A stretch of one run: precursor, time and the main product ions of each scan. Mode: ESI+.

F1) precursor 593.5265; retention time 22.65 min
81.069 (3.6);
83.085 (3.0);
85.100 (2.9);
95.086 (3.2);
97.101 (2.8);
123.116 (2.9);
137.130 (4.5);
179.177 (3.2);
239.238 (6.7);
245.225 (7.6);
263.236 (9.6);
313.274 (100.0);
314.278 (26.5);
337.276 (69.3);
338.277 (20.0);
339.275 (3.8);
575.501 (34.1);
576.509 (14.3)

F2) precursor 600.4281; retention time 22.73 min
83.050 (15.9);
133.085 (9.5);
157.107 (17.5);
159.113 (9.2);
181.120 (18.2);
221.153 (100.0);
222.155 (19.6);
247.170 (12.4);
299.198 (20.1);
313.210 (8.9);
323.185 (9.0);
352.239 (15.5);
353.247 (10.5);
427.285 (8.8);
440.291 (25.0);
520.357 (19.9);
521.366 (10.9);
583.404 (8.7)

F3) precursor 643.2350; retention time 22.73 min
83.049 (6.6);
124.124 (7.1);
133.089 (5.4);
151.074 (12.6);
181.130 (9.9);
246.150 (4.3);
289.174 (6.3);
299.287 (7.8);
313.304 (4.7);
339.022 (5.0);
344.952 (5.2);
488.384 (5.5);
536.111 (4.4);
625.213 (26.4);
626.216 (11.2);
626.445 (4.5);
627.228 (5.7);
643.233 (100.0)

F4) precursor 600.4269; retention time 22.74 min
121.101 (8.6);
181.122 (15.7);
208.149 (12.2);
221.154 (100.0);
222.158 (11.3);
234.159 (15.3);
247.172 (11.6);
287.192 (9.0);
299.198 (16.8);
339.231 (8.9);
340.238 (12.5);
341.234 (8.4);
352.239 (14.1);
419.286 (9.0);
420.301 (8.4);
440.285 (27.8);
520.374 (13.8);
521.343 (14.7)

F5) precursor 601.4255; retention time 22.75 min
83.048 (14.5);
121.099 (10.6);
165.096 (15.2);
181.122 (18.1);
221.154 (100.0);
222.156 (16.2);
234.159 (10.2);
247.171 (11.6);
299.201 (12.0);
313.205 (11.4);
340.232 (20.6);
352.242 (18.8);
420.298 (11.5);
427.286 (16.2);
440.287 (30.2);
441.300 (11.7);
520.353 (25.6);
601.420 (14.3)

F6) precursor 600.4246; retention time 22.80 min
83.047 (8.1);
145.098 (7.9);
165.092 (9.7);
181.123 (7.6);
211.143 (7.0);
221.153 (100.0);
222.159 (8.6);
234.167 (9.3);
247.173 (8.4);
287.201 (13.8);
299.199 (6.8);
300.200 (6.9);
340.244 (10.3);
352.237 (10.5);
440.293 (23.2);
441.291 (9.3);
520.359 (17.9);
521.360 (9.1)

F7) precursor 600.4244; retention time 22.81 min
159.117 (7.5);
165.091 (14.5);
181.123 (17.5);
203.144 (7.6);
208.141 (8.6);
221.153 (100.0);
222.159 (9.5);
247.172 (11.2);
274.191 (7.5);
299.200 (13.5);
340.244 (15.8);
352.238 (22.3);
353.240 (8.4);
427.283 (9.0);
440.288 (20.5);
441.293 (9.3);
520.350 (31.1);
521.359 (10.8)

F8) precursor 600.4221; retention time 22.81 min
121.099 (8.6);
165.092 (8.4);
181.125 (14.7);
221.154 (100.0);
222.158 (16.6);
234.160 (12.1);
247.167 (13.5);
274.192 (9.0);
287.203 (10.8);
299.201 (8.8);
325.215 (8.9);
340.238 (8.8);
352.241 (17.2);
367.263 (8.5);
440.298 (14.7);
441.290 (9.1);
520.355 (22.8);
521.359 (10.4)

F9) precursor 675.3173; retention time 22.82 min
83.051 (10.1);
124.085 (4.9);
151.073 (10.2);
152.079 (4.1);
181.116 (4.6);
184.075 (3.0);
199.202 (3.1);
291.153 (2.8);
353.332 (2.6);
383.322 (3.7);
494.866 (2.9);
562.466 (2.6);
586.695 (5.0);
618.907 (3.0);
647.307 (3.0);
673.298 (4.6);
673.472 (2.5);
675.316 (100.0)

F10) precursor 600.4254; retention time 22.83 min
119.085 (7.5);
121.103 (6.9);
165.090 (9.7);
181.123 (18.5);
221.154 (100.0);
222.155 (15.8);
234.159 (10.6);
247.171 (12.1);
274.193 (10.1);
287.201 (6.8);
299.197 (12.7);
340.243 (11.5);
352.238 (17.2);
353.240 (6.9);
427.289 (7.7);
440.287 (20.9);
520.354 (24.6);
521.357 (14.5)

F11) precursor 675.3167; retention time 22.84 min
83.049 (6.0);
108.078 (2.7);
124.082 (5.8);
143.101 (3.0);
151.074 (4.3);
173.095 (3.1);
181.118 (3.6);
184.073 (3.8);
197.072 (2.8);
231.166 (3.4);
247.137 (3.1);
345.141 (3.9);
383.312 (3.1);
384.456 (6.8);
417.231 (2.7);
612.955 (3.2);
658.853 (3.3);
675.317 (100.0)

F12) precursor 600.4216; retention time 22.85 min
165.091 (11.2);
181.123 (13.9);
221.153 (100.0);
222.157 (11.8);
234.160 (8.6);
247.169 (12.0);
274.194 (6.7);
287.199 (7.4);
299.201 (10.6);
325.220 (7.1);
340.240 (10.4);
352.241 (14.0);
427.281 (8.6);
440.291 (19.6);
441.303 (6.7);
520.355 (19.7);
521.359 (14.9);
600.415 (9.2)

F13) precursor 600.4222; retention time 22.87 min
165.091 (11.4);
181.120 (14.9);
208.146 (7.1);
221.155 (100.0);
222.157 (15.8);
234.161 (12.9);
247.171 (7.1);
274.193 (6.4);
287.197 (7.6);
299.199 (10.4);
325.211 (7.2);
340.240 (11.1);
352.237 (16.1);
440.290 (21.2);
520.356 (22.6);
521.362 (17.5);
583.418 (6.3);
600.420 (10.7)

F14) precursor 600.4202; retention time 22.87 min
145.100 (6.6);
165.090 (9.5);
181.121 (11.5);
221.154 (100.0);
222.160 (13.9);
234.161 (9.3);
247.172 (14.5);
287.201 (6.5);
299.203 (9.4);
312.206 (7.4);
313.215 (9.6);
340.243 (9.8);
352.237 (14.9);
427.284 (8.8);
440.290 (20.7);
520.357 (18.5);
521.353 (9.3);
600.412 (11.2)

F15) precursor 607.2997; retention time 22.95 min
83.051 (6.0);
101.070 (2.7);
122.095 (4.1);
124.085 (10.6);
151.076 (2.8);
275.212 (3.0);
313.265 (4.4);
318.283 (3.1);
325.268 (3.6);
327.292 (7.7);
328.287 (2.7);
337.271 (7.1);
466.716 (3.1);
494.241 (3.2);
588.443 (3.5);
589.524 (5.2);
590.502 (3.1);
607.292 (100.0)

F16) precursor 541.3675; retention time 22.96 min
83.049 (100.0);
89.058 (8.9);
101.100 (5.5);
109.102 (4.3);
123.047 (4.8);
124.089 (10.5);
133.087 (8.1);
135.117 (4.8);
164.077 (4.1);
177.113 (7.6);
183.065 (5.5);
218.159 (3.8);
235.132 (4.1);
261.219 (8.7);
327.213 (7.6);
327.276 (4.9);
427.324 (5.0);
443.441 (5.7)

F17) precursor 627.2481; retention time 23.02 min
83.051 (100.0);
124.087 (43.5);
133.091 (31.5);
149.132 (50.0);
150.134 (40.0);
161.131 (36.0);
181.125 (33.0);
181.171 (33.0);
196.064 (31.0);
201.072 (58.5);
201.171 (39.5);
215.137 (31.0);
219.167 (34.5);
247.138 (56.5);
277.216 (36.0);
299.140 (38.0);
383.434 (31.5);
611.457 (48.5)

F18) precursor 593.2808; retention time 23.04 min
83.050 (5.4);
95.085 (5.4);
97.099 (6.6);
239.241 (6.0);
245.226 (6.6);
261.224 (7.1);
263.232 (10.9);
313.273 (100.0);
314.278 (17.4);
319.109 (4.3);
335.261 (10.7);
336.265 (5.8);
337.274 (65.2);
338.277 (11.6);
339.282 (4.8);
575.515 (20.0);
576.503 (9.1);
593.278 (26.2)

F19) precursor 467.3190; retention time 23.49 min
83.048 (12.3);
89.061 (4.9);
95.014 (5.1);
109.103 (4.5);
119.085 (4.3);
124.085 (8.3);
133.090 (9.0);
147.083 (4.9);
147.111 (4.8);
151.076 (100.0);
152.082 (15.2);
199.150 (4.7);
201.163 (4.5);
217.190 (10.9);
245.114 (6.6);
283.173 (6.1);
285.225 (5.4);
319.840 (4.2)

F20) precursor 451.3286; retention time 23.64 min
81.067 (3.5);
83.049 (17.1);
95.013 (3.5);
95.091 (3.4);
109.065 (3.2);
109.101 (4.2);
123.115 (3.8);
124.090 (6.0);
133.086 (6.9);
147.079 (3.5);
147.115 (6.1);
149.132 (3.8);
151.075 (100.0);
152.080 (12.3);
166.124 (3.8);
203.176 (6.2);
285.222 (7.6);
353.245 (5.8)

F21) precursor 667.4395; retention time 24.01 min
83.047 (4.2);
97.100 (3.2);
124.087 (5.1);
125.132 (2.7);
214.903 (2.0);
329.116 (14.1);
330.118 (4.4);
344.230 (2.7);
357.105 (14.8);
358.106 (3.9);
371.130 (2.0);
388.124 (3.2);
389.135 (100.0);
389.225 (4.2);
390.138 (19.7);
390.254 (2.8);
429.090 (2.0)

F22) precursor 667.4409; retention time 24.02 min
111.116 (2.4);
124.085 (5.4);
329.113 (9.0);
330.111 (2.6);
357.108 (11.9);
358.113 (3.1);
388.120 (2.0);
389.135 (100.0);
390.137 (18.8)

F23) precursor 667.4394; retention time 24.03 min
124.087 (5.3);
313.114 (2.2);
316.094 (2.6);
329.109 (9.8);
357.108 (17.0);
389.133 (100.0);
389.272 (2.1);
389.369 (2.9);
390.138 (16.9);
390.215 (2.3);
391.135 (4.2)

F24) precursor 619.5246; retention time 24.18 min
81.067 (6.3);
95.084 (7.3);
109.099 (4.6);
123.116 (7.0);
124.086 (10.0);
173.134 (4.8);
243.207 (11.7);
261.221 (62.8);
262.223 (7.6);
267.271 (5.0);
289.172 (9.8);
313.271 (6.3);
335.257 (100.0);
336.261 (23.7);
341.304 (87.6);
342.309 (21.2);
601.515 (19.3);
602.512 (18.1)

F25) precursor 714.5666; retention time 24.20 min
83.056 (19.7);
124.086 (10.5);
151.072 (8.6);
181.126 (11.2);
233.224 (6.7);
245.234 (6.8);
262.252 (46.8);
263.235 (7.2);
272.255 (10.7);
280.259 (7.0);
504.480 (13.4);
516.480 (42.4);
517.477 (16.1);
518.490 (9.9);
534.488 (100.0);
535.488 (32.4);
696.539 (42.4);
697.536 (27.5)

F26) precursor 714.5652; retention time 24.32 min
83.049 (3.4);
233.228 (3.1);
245.224 (3.8);
262.253 (35.8);
263.256 (6.3);
272.260 (5.2);
280.264 (3.6);
504.480 (14.1);
505.484 (3.9);
516.476 (48.0);
517.479 (19.0);
518.493 (8.6);
534.486 (100.0);
535.490 (44.1);
536.493 (9.2);
696.540 (65.5);
697.541 (25.0);
698.548 (4.2)

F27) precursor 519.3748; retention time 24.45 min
83.049 (100.0);
84.052 (9.9);
97.104 (5.0);
101.069 (8.6);
105.034 (4.9);
109.100 (8.5);
119.083 (4.7);
123.042 (26.0);
124.085 (7.4);
137.058 (13.0);
161.078 (5.5);
165.059 (6.2);
175.012 (5.2);
183.065 (16.7);
239.240 (13.7);
421.293 (14.7);
423.312 (4.9);
517.369 (5.4)

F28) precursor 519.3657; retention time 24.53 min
83.050 (100.0);
84.053 (6.5);
95.084 (9.4);
105.035 (8.1);
109.103 (6.9);
123.045 (53.3);
123.118 (5.8);
124.048 (6.5);
137.058 (10.7);
151.072 (6.0);
163.082 (5.3);
165.056 (23.5);
183.066 (16.9);
239.239 (38.4);
240.238 (8.5);
271.133 (7.7);
421.295 (25.1);
422.296 (7.8)

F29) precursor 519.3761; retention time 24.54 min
81.069 (9.5);
83.049 (100.0);
95.050 (6.2);
109.101 (5.7);
123.045 (58.8);
124.047 (5.0);
124.089 (6.7);
137.059 (16.8);
138.058 (6.6);
165.056 (17.9);
166.056 (6.4);
179.107 (6.7);
183.065 (29.7);
239.238 (38.6);
240.241 (9.3);
271.128 (8.8);
421.296 (30.6);
422.294 (10.8)

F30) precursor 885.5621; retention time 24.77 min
83.048 (12.9);
101.071 (82.1);
102.069 (15.9);
123.037 (23.2);
483.255 (14.6);
593.271 (14.1);
596.834 (13.1);
606.184 (18.7);
607.270 (21.5);
672.856 (26.3);
867.537 (100.0);
867.766 (22.5);
868.522 (51.0);
869.209 (14.1);
869.545 (15.4);
883.527 (17.7)

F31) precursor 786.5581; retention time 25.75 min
122.096 (100.0);
123.096 (26.6);
124.087 (88.8);
124.158 (2.3);
125.088 (6.1);
607.388 (3.2);
663.458 (23.5);
664.455 (14.1);
665.457 (2.1)

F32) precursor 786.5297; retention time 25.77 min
122.097 (100.0);
123.096 (23.1);
124.087 (70.8);
125.090 (4.2);
607.394 (3.9);
663.450 (23.7);
664.458 (11.3)

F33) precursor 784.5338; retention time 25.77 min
122.097 (100.0);
123.096 (11.5);
124.087 (33.8);
663.453 (15.1);
664.450 (5.1)

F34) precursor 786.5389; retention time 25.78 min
122.096 (100.0);
123.096 (24.8);
124.087 (79.6);
125.088 (7.6);
607.390 (3.0);
663.454 (22.7);
664.452 (13.0);
665.479 (2.6)

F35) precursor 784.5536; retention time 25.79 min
122.096 (100.0);
123.097 (14.1);
124.087 (35.0);
663.451 (13.1);
664.458 (4.7)

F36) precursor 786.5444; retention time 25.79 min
122.096 (100.0);
123.095 (24.6);
124.087 (74.7);
125.089 (4.7);
607.388 (3.0);
608.396 (2.1);
663.449 (26.4);
664.451 (12.5);
665.458 (2.7)

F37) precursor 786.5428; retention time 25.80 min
122.096 (100.0);
123.097 (21.3);
124.087 (75.2);
125.090 (7.5);
607.388 (2.7);
663.454 (28.3);
664.454 (12.4);
665.458 (2.1)

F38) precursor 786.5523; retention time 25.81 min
122.096 (100.0);
123.095 (21.5);
124.087 (88.7);
125.090 (6.6);
607.385 (4.1);
663.452 (27.4);
664.457 (11.7);
665.458 (3.2)

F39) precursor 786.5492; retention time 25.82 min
122.097 (100.0);
123.096 (25.2);
124.087 (85.9);
125.090 (6.3);
607.392 (5.6);
663.452 (28.2);
664.453 (12.5);
665.459 (2.9)

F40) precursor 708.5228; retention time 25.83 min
89.058 (4.1);
181.116 (7.6);
332.119 (4.0);
490.525 (4.7);
551.329 (7.7);
596.481 (3.8);
603.982 (5.8);
607.375 (17.2);
607.494 (6.8);
607.653 (3.8);
608.398 (10.4);
663.452 (100.0);
663.591 (8.0);
663.940 (5.6);
664.453 (62.3);
665.452 (8.4)

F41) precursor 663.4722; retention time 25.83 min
217.192 (6.1);
335.933 (8.5);
495.261 (14.2);
495.704 (6.0);
496.229 (5.5);
496.277 (8.6);
551.328 (41.5);
551.862 (9.6);
552.334 (20.8);
553.348 (6.0);
571.452 (5.4);
591.272 (5.6);
607.389 (100.0);
607.550 (9.5);
608.390 (33.1);
609.402 (9.1)

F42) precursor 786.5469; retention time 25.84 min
122.096 (100.0);
123.096 (20.8);
124.087 (75.8);
125.091 (4.6);
607.391 (4.5);
663.450 (26.8);
664.456 (12.5);
665.465 (2.7)

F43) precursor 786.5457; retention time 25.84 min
122.096 (100.0);
123.097 (23.6);
124.088 (82.1);
125.090 (6.1);
607.396 (4.1);
663.454 (23.7);
664.457 (12.0);
665.469 (2.6)

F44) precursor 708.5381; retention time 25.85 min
71.089 (5.9);
323.345 (3.9);
451.947 (5.0);
551.322 (5.5);
607.388 (23.1);
608.382 (4.2);
608.496 (3.9);
650.081 (4.6);
663.454 (100.0);
664.169 (5.0);
664.461 (41.9);
664.716 (3.8);
665.473 (14.6);
665.641 (4.0)

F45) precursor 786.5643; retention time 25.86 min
122.097 (100.0);
123.095 (22.2);
124.087 (85.6);
125.090 (5.8);
607.393 (3.8);
608.396 (2.1);
663.454 (25.8);
664.457 (11.2);
665.462 (2.7)

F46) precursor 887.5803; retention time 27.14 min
281.132 (23.8);
575.220 (27.1);
575.268 (41.9);
575.364 (38.6);
576.251 (37.6);
591.262 (100.0);
607.275 (53.8);
608.243 (47.1);
609.266 (95.7);
609.393 (25.7);
610.271 (60.0);
612.232 (37.6);
797.218 (44.7);
804.989 (29.1);
869.550 (97.1);
869.714 (27.1);
870.563 (50.9);
885.559 (82.4)

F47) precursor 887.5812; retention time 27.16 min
121.040 (16.1);
261.209 (13.8);
559.228 (15.8);
575.262 (23.0);
591.251 (100.0);
592.280 (38.4);
593.278 (11.8);
607.248 (28.1);
608.255 (25.4);
608.898 (15.2);
609.269 (85.1);
610.269 (25.4);
611.268 (14.3);
613.249 (11.8);
648.797 (13.2);
869.539 (65.2);
870.550 (54.9);
885.556 (55.1)

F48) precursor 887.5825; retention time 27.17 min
547.209 (17.0);
575.262 (26.1);
575.816 (27.8);
591.259 (93.5);
592.259 (58.0);
592.384 (19.7);
607.257 (37.7);
608.260 (31.0);
608.741 (15.4);
609.263 (100.0);
610.281 (39.1);
611.257 (17.8);
613.256 (14.6);
869.554 (81.9);
869.963 (15.4);
870.547 (98.7);
885.553 (65.5);
885.735 (22.9)

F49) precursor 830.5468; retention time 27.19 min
122.097 (80.5);
123.097 (16.9);
124.087 (100.0);
124.155 (2.3);
125.090 (5.8);
261.219 (2.0);
595.470 (20.1);
596.475 (6.7);
597.475 (2.6)

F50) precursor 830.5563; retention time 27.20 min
122.096 (76.9);
123.098 (13.6);
124.087 (100.0);
125.089 (7.8);
595.474 (20.4);
596.474 (9.4)

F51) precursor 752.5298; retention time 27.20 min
261.225 (5.9);
303.258 (4.8);
313.272 (5.7);
314.273 (4.3);
335.259 (14.7);
405.316 (4.9);
474.270 (3.9);
497.308 (7.7);
595.105 (3.9);
595.256 (6.4);
595.472 (100.0);
595.885 (7.8);
596.024 (4.1);
596.489 (24.3);
596.681 (4.7);
597.038 (7.3);
597.504 (14.4);
752.533 (24.8)

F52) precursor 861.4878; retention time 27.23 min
122.077 (4.3);
181.113 (3.7);
231.994 (3.9);
262.216 (5.2);
313.270 (5.8);
334.248 (4.3);
481.022 (5.2);
534.992 (4.0);
546.311 (5.7);
585.239 (4.3);
601.273 (8.4);
601.454 (7.7);
635.075 (4.3);
635.473 (29.6);
636.478 (8.2);
637.507 (4.7);
771.443 (4.1);
861.481 (100.0)

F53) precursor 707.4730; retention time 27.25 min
135.119 (2.0);
147.113 (2.5);
169.028 (6.3);
187.039 (2.0);
243.213 (3.5);
261.224 (8.5);
262.224 (3.8);
317.245 (8.1);
335.260 (13.1);
336.268 (4.0);
429.245 (3.0);
595.472 (100.0);
595.995 (2.4);
596.477 (42.0);
596.628 (2.4);
597.480 (11.1)

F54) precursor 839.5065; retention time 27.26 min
159.113 (5.3);
184.069 (13.3);
259.206 (8.8);
261.223 (12.5);
262.215 (5.0);
333.250 (9.6);
334.228 (5.1);
335.259 (10.2);
336.254 (6.0);
337.271 (12.0);
561.273 (6.1);
595.477 (17.0);
596.475 (8.0);
613.481 (57.5);
614.483 (29.1);
615.478 (6.4);
763.406 (5.0);
839.494 (100.0)

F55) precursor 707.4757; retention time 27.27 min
135.118 (2.3);
169.025 (6.3);
243.211 (2.8);
261.225 (6.8);
317.249 (4.5);
335.256 (14.9);
447.247 (2.1);
581.451 (2.0);
595.471 (100.0);
595.655 (3.7);
595.730 (3.6);
595.966 (3.0);
596.475 (39.2);
597.481 (7.3)

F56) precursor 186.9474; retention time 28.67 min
55.934 (64.2);
56.942 (24.2);
71.929 (31.1);
72.937 (100.0);
74.952 (24.2);
89.942 (17.3);
90.947 (9.0);
97.968 (87.7);
100.932 (87.1);
105.935 (18.3);
113.963 (22.3);
116.926 (10.3);
117.935 (47.7);
118.941 (47.3);
128.940 (69.1);
141.959 (15.4);
145.933 (16.5);
163.948 (10.5)

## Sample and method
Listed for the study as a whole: Myoporeae, Eremophila, Bontia daphnoides, Myoporum
MS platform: micrOTOF-Q II
Material: leaf extract
Project: Plant tribe Myoporeae: 291 species and subspecies
